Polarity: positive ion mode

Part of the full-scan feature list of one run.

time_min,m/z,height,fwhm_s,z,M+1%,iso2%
0.40,160.131,1.2e5,1,-,-,-
0.40,361.183,4.2e4,2,1,17,8
0.40,192.157,4.3e4,2,-,-,-
0.41,204.123,1.0e6,2,1,7,1
0.43,177.956,1.1e5,9,-,-,-
0.52,214.917,1.2e6,1,-,-,-
0.52,84.958,1.1e6,1,-,-,-
0.52,298.041,1.2e5,2,1,13,-
0.52,279.094,8.7e4,1,1,14,-
0.52,316.053,4.2e4,3,-,-,-
0.52,241.974,3.3e4,3,-,-,-
0.52,88.951,3.2e4,1,-,-,-
0.54,361.181,5.1e4,2,1,14,3
0.54,112.050,3.1e4,2,-,-,-
0.55,192.159,4.4e4,2,1,8,-
0.55,174.992,1.5e5,3,1,4,2
0.55,219.017,1.4e5,2,-,-,-
0.55,110.009,3.2e4,8,-,-,-
0.55,152.003,3.2e4,2,1,6,-
0.56,169.037,5.2e5,2,-,-,-
0.56,297.014,3.7e4,2,-,-,-
0.56,113.963,3.1e4,206,1,6,4
0.56,204.123,1.2e6,2,1,7,1
0.57,123.056,8.4e5,2,1,4,-
0.58,133.031,1.3e5,2,-,-,-
0.59,150.056,5.9e4,2,-,-,-
0.60,137.047,1.3e6,3,1,4,-
0.60,159.027,1.0e5,3,-,-,-
0.60,220.999,3.7e4,3,-,-,-
0.68,153.041,9.5e5,3,1,4,-
0.68,236.992,6.4e4,4,1,7,-
0.68,136.014,5.0e4,3,-,-,-
0.70,248.149,8.4e4,6,-,-,-
0.76,202.180,5.0e5,5,1,9,-
0.77,141.957,3.4e4,79,-,-,-
0.83,113.034,4.3e4,6,-,-,-
0.84,329.030,1.1e5,6,1,11,2
0.84,267.059,2.3e5,4,1,8,1
0.86,165.054,2.2e5,4,1,8,-
0.86,136.076,2.7e5,4,1,7,-
0.86,182.081,1.6e5,4,1,9,-
0.86,123.044,1.2e5,4,1,6,-
0.86,119.048,8.7e4,4,1,8,-
0.86,147.044,8.0e4,4,1,8,1
0.91,189.007,3.9e4,3,-,-,-
0.94,248.149,3.3e4,8,-,-,-
1.00,132.101,7.0e4,3,1,7,-
1.00,216.053,6.3e4,4,1,7,-
1.00,86.096,4.1e4,2,1,6,-
1.02,214.917,1.2e6,1,-,-,-
1.02,84.958,1.2e6,1,1,1,-
1.02,186.921,2.6e5,1,-,-,-
1.02,344.876,2.2e5,2,-,-,-
1.02,298.042,1.3e5,2,-,-,-
1.02,238.883,1.3e5,2,-,-,-
1.02,232.927,1.2e5,2,-,-,-
1.02,279.093,7.4e4,1,-,-,-
1.02,316.052,4.8e4,2,-,-,-
1.02,241.978,4.5e4,2,-,-,-
1.02,88.951,3.6e4,1,-,-,-
1.25,268.103,1.0e5,4,1,15,2
1.25,136.062,3.6e4,5,-,-,-
1.37,236.070,3.2e4,7,-,-,-
1.46,152.056,1.4e5,6,1,6,-
1.47,291.070,4.4e5,8,1,8,1
1.47,137.047,9.1e5,6,1,4,-
1.47,559.150,3.1e5,4,1,17,3
1.48,353.040,4.4e4,6,1,14,-
1.49,307.044,1.1e5,9,1,10,7
1.52,214.917,1.2e6,1,-,-,-
1.52,84.958,1.1e6,1,-,-,-
1.52,474.834,2.4e5,3,-,-,-
1.52,344.875,2.1e5,3,-,-,-
1.52,298.042,1.2e5,2,1,14,-
1.52,232.927,1.1e5,1,-,-,-
1.52,279.092,7.1e4,2,-,-,-
1.52,191.021,4.7e4,2,-,-,-
1.52,316.052,4.3e4,2,-,-,-
1.52,241.978,3.9e4,2,-,-,-
1.52,88.951,3.3e4,1,-,-,-
1.52,362.886,3.1e4,2,-,-,-
1.53,214.090,8.1e4,211,-,-,-
1.54,110.008,3.4e4,72,-,-,-
1.58,236.070,3.2e4,20,-,-,-
1.66,173.078,6.6e4,5,1,6,-
1.74,143.998,1.4e5,53,1,3,-
1.77,137.044,3.3e4,5,-,-,-
1.78,188.066,6.2e4,3,1,8,-
1.90,120.082,2.7e6,3,1,9,-
1.90,166.086,5.8e5,2,1,7,-
1.90,103.055,5.1e5,2,1,5,-
1.90,250.038,5.5e4,2,1,12,-
1.90,95.049,5.3e4,3,1,7,-
1.90,120.336,4.5e4,2,-,-,-
1.90,149.060,3.5e4,3,1,10,-
1.91,118.065,4.6e4,3,-,-,-
1.92,550.119,3.5e4,2,1,16,-
1.92,152.056,5.4e4,2,-,-,-
1.92,589.140,3.2e4,2,1,19,-
1.93,306.052,4.8e4,2,1,9,-
1.93,573.142,4.0e4,2,1,21,5
1.93,112.050,3.9e4,2,-,-,-
1.93,462.100,3.7e4,2,1,15,-
1.93,320.096,2.2e5,2,1,9,-
1.93,336.069,3.1e4,2,1,11,-
1.97,342.165,3.7e4,2,1,17,-
2.02,214.917,1.2e6,1,-,-,-
2.02,84.958,1.1e6,1,-,-,-
2.02,186.921,2.4e5,2,-,-,-
2.02,232.927,1.1e5,1,-,-,-
2.02,298.041,9.6e4,1,1,13,-
2.02,279.092,7.3e4,2,-,-,-
2.02,241.977,4.1e4,2,-,-,-
2.02,316.051,3.5e4,1,-,-,-
2.02,362.886,3.3e4,2,-,-,-
2.02,88.951,3.2e4,1,-,-,-
2.09,427.141,4.9e4,2,1,18,5
2.10,172.073,7.2e5,2,1,5,-
2.10,128.046,1.7e5,2,-,-,-
2.11,217.104,6.4e5,2,1,6,1
2.13,279.157,1.7e5,2,1,12,1
2.13,230.141,9.3e4,2,-,-,-
2.13,384.116,2.3e5,2,1,12,2
2.14,252.071,3.9e4,2,1,10,-
2.15,247.128,3.9e4,2,-,-,-
2.15,347.851,3.7e4,2,3,51,-
2.19,267.173,2.1e6,2,1,12,1
2.19,289.153,5.1e4,2,-,-,-
2.22,232.154,1.2e5,2,1,10,-
2.22,297.169,8.2e4,2,2,31,-
2.23,365.209,4.2e4,2,2,37,-
2.24,302.195,1.3e5,2,1,14,2
2.28,291.103,3.4e4,2,1,14,5
2.30,261.130,2.7e5,2,1,8,-
2.33,188.071,1.9e6,2,1,9,1
2.33,146.060,2.6e5,2,1,8,-
2.33,118.066,1.4e5,2,1,6,-
2.33,485.359,7.7e4,2,1,24,-
2.33,205.097,6.8e4,2,1,11,-
2.33,170.060,5.4e4,2,1,11,-
2.33,243.181,4.5e4,2,2,28,-
2.33,159.092,3.4e4,2,-,-,-
2.33,188.318,3.2e4,2,-,-,-
2.37,386.627,4.7e4,2,2,30,-
2.37,734.301,4.4e4,2,1,31,-
2.38,114.091,3.4e4,2,1,8,-
2.40,143.998,7.4e4,92,-,-,-
2.44,305.158,2.0e5,2,1,10,1
2.44,283.175,4.8e4,2,1,14,-
2.52,214.917,1.2e6,1,1,4,-
2.52,84.958,1.1e6,1,-,-,-
2.52,186.922,2.3e5,1,-,-,-
2.52,344.876,2.1e5,2,-,-,-
2.52,232.927,1.2e5,2,-,-,-
2.52,298.042,7.4e4,1,1,15,-
2.52,279.093,6.6e4,1,1,14,-
2.52,213.984,5.5e4,1,-,-,-
2.52,241.978,4.3e4,3,-,-,-
2.52,557.281,3.4e4,2,-,-,-
2.52,88.951,3.2e4,2,-,-,-
2.54,396.872,5.3e4,2,3,58,-
2.56,349.184,1.9e5,2,1,12,-
2.56,327.200,7.8e4,2,-,-,-
2.56,344.227,5.0e4,2,1,16,-
2.60,456.233,9.3e4,2,2,41,-
2.61,316.212,4.4e5,2,1,12,1
2.61,652.808,4.6e4,2,2,68,-
2.66,393.210,1.4e5,2,1,13,-
2.66,388.253,9.7e4,2,1,13,-
2.69,543.616,6.3e4,2,3,81,-
2.73,524.607,5.9e4,2,3,80,-
2.75,437.235,9.9e4,2,1,18,-
2.75,432.282,1.2e5,2,1,15,-
2.78,248.223,1.3e5,2,1,11,-
2.81,314.069,8.7e4,2,1,13,-
2.84,476.305,1.1e5,2,1,16,-
2.84,481.261,7.9e4,2,1,18,-
2.85,307.483,3.3e4,3,2,24,-
2.87,523.932,3.9e4,2,3,86,-
2.88,520.806,1.4e5,3,2,54,-
2.88,393.204,7.7e4,2,2,39,-
2.88,393.455,6.8e4,2,-,-,-
2.91,520.332,8.3e4,2,-,-,-
2.91,525.288,5.3e4,2,1,20,-
2.95,563.280,6.9e4,2,2,57,-
2.97,564.358,6.1e4,2,1,22,-
2.97,569.315,3.6e4,2,1,21,-
3.02,214.917,1.2e6,1,-,-,-
3.02,84.958,1.1e6,1,-,-,-
3.02,344.876,2.2e5,1,-,-,-
3.02,279.093,6.8e4,1,-,-,-
3.02,298.042,6.6e4,1,-,-,-
3.02,241.977,3.6e4,2,-,-,-
3.02,88.951,3.3e4,1,-,-,-
3.02,362.887,3.3e4,2,-,-,-
3.04,608.385,4.1e4,2,1,24,-
3.05,930.294,3.4e4,3,1,7,-
3.06,258.215,1.0e5,2,2,32,-
3.06,515.422,4.3e4,2,1,31,-
3.07,615.332,3.2e4,2,1,25,7
